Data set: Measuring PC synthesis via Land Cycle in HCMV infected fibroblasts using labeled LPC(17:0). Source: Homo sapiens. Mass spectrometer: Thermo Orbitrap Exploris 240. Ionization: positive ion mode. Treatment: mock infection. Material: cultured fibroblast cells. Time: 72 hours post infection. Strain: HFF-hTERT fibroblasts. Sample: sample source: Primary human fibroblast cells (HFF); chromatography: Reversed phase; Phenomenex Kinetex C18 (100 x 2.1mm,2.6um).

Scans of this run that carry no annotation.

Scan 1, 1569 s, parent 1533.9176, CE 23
453.1075 = 0.94; 398.3864 = 0.88; 312.4100 = 0.79; 300.6217 = 0.74; 276.3789 = 0.84; 221.7114 = 0.93; 220.7401 = 1.00; 187.6541 = 0.81

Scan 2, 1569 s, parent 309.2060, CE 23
244.0677 = 0.87; 183.9040 = 1.00; 165.8301 = 0.87; 64.0444 = 0.91

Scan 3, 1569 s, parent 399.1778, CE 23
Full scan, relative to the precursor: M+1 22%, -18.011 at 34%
399.1778 = 1.00; 309.2188 = 0.02; 254.7404 = 0.03; 243.1297 = 0.03; 198.1918 = 0.03; 168.0316 = 0.02; 163.9630 = 0.03; 104.0871 = 0.02

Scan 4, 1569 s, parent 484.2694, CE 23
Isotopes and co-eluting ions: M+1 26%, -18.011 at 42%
484.2743 = 1.00; 481.9471 = 0.33; 263.7064 = 0.33; 224.4578 = 0.32; 190.7522 = 0.36; 118.8251 = 0.29; 109.4665 = 0.30; 92.6256 = 0.39; 87.2297 = 0.33; 74.6566 = 0.33; 63.4240 = 0.30

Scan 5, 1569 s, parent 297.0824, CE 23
261.9748 = 0.83; 260.2044 = 0.74; 172.1288 = 1.00

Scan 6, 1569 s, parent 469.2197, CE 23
469.2185 = 1.00; 355.2527 = 0.23; 224.0920 = 0.19; 128.1320 = 0.23; 127.9866 = 0.20; 124.1430 = 0.22; 51.9059 = 0.20

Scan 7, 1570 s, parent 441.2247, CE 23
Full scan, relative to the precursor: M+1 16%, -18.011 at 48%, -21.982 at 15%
441.2244 = 1.00; 377.4164 = 0.04; 256.0052 = 0.05; 243.9785 = 0.05; 176.8622 = 0.05

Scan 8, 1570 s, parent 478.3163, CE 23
356.9754 = 1.00; 191.2330 = 0.83; 117.9420 = 0.84; 114.8948 = 0.92; 83.9365 = 0.89; 79.0082 = 0.93

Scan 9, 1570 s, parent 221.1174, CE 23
221.1172 = 1.00; 216.0960 = 0.05; 186.8482 = 0.05; 165.8697 = 0.05; 132.1264 = 0.05; 90.9767 = 0.17; 88.9786 = 0.05

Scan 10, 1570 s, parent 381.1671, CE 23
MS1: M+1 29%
381.1670 = 1.00; 350.9710 = 0.08; 295.2431 = 0.08; 248.8528 = 0.08; 51.9389 = 0.08

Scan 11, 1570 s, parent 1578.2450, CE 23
1210.0133 = 0.99; 1121.2904 = 1.00; 1061.5938 = 1.00; 534.6239 = 0.88; 420.8747 = 0.94; 420.6026 = 0.82; 361.8305 = 0.95; 354.1858 = 0.90; 343.0580 = 0.93; 286.6270 = 0.98; 166.8764 = 1.00; 164.2332 = 0.86

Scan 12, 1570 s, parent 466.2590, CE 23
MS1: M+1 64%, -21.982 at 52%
295.6195 = 0.91; 201.5827 = 0.98; 189.4014 = 0.93; 153.8232 = 0.89; 109.4009 = 1.00; 103.1595 = 0.90; 96.5466 = 0.97; 95.7288 = 0.96; 84.8049 = 0.92; 78.7471 = 0.92
